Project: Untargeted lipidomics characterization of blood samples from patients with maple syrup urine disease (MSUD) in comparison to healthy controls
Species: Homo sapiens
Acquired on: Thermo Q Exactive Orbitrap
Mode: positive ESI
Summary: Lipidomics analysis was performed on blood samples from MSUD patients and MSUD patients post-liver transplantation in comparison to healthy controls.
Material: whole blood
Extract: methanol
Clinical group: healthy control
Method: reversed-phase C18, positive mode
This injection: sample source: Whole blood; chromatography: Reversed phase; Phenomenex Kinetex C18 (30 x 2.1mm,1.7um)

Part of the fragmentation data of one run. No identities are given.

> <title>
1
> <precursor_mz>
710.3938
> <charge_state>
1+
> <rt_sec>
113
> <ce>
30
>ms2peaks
74.097 100
82.942 4
109.048 6
161.932 5
184.074 5
252.171 6
290.723 5
366.764 6
412.023 7
520.559 5

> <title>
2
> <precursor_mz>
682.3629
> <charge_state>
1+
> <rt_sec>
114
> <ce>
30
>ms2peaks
64.052 64
81.083 58
103.120 59
122.934 82
160.094 70
184.072 100
545.452 82
549.006 83

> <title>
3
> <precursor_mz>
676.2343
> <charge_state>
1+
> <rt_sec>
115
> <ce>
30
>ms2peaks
60.905 3
66.959 2
87.870 3
95.872 3
184.073 24
339.086 4
557.163 33
616.177 100

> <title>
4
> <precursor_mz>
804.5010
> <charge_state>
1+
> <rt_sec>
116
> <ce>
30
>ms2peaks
71.086 3
85.102 2
86.097 9
95.086 2
105.071 3
117.071 2
155.011 3
184.074 100
282.280 3
313.274 12

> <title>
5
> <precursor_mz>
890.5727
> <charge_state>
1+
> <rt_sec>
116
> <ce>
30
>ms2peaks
71.086 3
86.097 4
103.950 3
125.000 4
175.197 3
184.074 100
307.362 3
345.774 3
613.074 4
722.129 3

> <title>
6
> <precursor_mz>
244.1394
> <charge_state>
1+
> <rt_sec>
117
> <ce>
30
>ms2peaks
101.009 18
119.019 100
137.030 26
142.035 61
147.057 4
160.046 16
161.066 72
179.077 48
184.082 5
220.115 5

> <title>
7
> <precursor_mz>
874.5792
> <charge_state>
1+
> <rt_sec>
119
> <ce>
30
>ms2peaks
86.097 8
104.108 3
125.000 3
184.074 100
341.305 3
684.045 2
790.413 2

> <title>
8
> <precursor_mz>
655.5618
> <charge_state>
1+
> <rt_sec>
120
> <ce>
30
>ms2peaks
50.853 3
59.061 100
88.258 4
90.348 4
91.552 12
95.166 4
233.588 5

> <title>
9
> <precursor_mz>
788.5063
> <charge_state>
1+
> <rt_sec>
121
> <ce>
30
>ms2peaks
71.086 2
86.097 7
125.000 2
184.073 100
313.273 7

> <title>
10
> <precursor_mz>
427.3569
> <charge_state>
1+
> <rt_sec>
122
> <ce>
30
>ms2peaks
122.082 18
282.867 23
287.237 23
304.688 19
313.048 18
317.378 21
327.272 19
391.335 26
409.346 30
427.357 100

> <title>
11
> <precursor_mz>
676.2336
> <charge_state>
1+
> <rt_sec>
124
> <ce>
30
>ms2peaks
79.868 3
152.906 4
153.814 4
184.073 13
189.944 5
442.428 5
557.164 23
616.177 100
632.557 5
668.926 5

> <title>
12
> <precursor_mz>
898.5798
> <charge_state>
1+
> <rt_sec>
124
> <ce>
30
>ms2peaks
73.038 9
77.093 11
86.097 20
116.988 10
148.821 13
184.073 100
198.962 9
348.850 11
